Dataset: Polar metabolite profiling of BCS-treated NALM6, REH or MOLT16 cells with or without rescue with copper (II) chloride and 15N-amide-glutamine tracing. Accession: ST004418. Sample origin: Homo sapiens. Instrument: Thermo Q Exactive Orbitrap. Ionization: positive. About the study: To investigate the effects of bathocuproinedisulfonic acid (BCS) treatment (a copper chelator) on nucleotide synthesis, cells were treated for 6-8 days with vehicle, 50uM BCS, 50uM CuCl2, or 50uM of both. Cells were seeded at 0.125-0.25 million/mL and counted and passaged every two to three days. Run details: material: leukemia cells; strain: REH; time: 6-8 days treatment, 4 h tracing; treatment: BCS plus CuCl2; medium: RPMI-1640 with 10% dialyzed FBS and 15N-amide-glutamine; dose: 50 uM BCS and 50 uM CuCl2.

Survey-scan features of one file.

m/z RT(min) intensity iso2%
160.908 19.85 7.4e4 -
528.715 19.85 7.3e4 -
366.820 19.88 2.2e5 -
526.717 19.88 2.2e5 -
324.829 19.88 1.9e5 -
344.838 19.88 1.4e5 -
590.778 19.88 1.2e5 -
650.714 19.88 1.1e5 -
160.895 19.88 1.0e5 -
428.820 19.88 1.0e5 -
550.762 19.88 9.2e4 -
416.000 19.88 9.0e4 -
404.776 19.90 3.7e5 -
399.249 19.90 1.9e5 -
218.866 19.90 1.7e5 -
406.774 19.90 1.3e5 -
750.665 19.90 8.1e4 -
143.040 19.93 2.6e5 -
466.777 19.93 1.3e5 -
160.896 19.93 8.9e4 -
216.868 19.95 7.0e5 -
232.841 19.95 1.6e5 -
214.090 19.95 1.5e5 -
282.146 19.95 1.4e5 -
504.735 19.95 1.3e5 -
528.779 19.95 1.1e5 -
566.732 19.95 1.0e5 -
177.879 19.95 9.0e4 -
462.742 19.95 7.9e4 -
384.792 19.95 7.9e4 -
446.768 19.95 7.7e4 -
300.810 19.98 3.4e5 -
460.744 19.98 1.9e5 -
628.731 19.98 1.3e5 -
606.753 19.98 1.2e5 -
444.794 19.98 1.1e5 -
476.717 19.98 1.1e5 -
728.687 19.98 9.6e4 -
666.689 19.98 9.5e4 -
520.709 19.98 8.9e4 -
744.661 19.98 7.8e4 -
1048.774 28.03 9.5e4 -
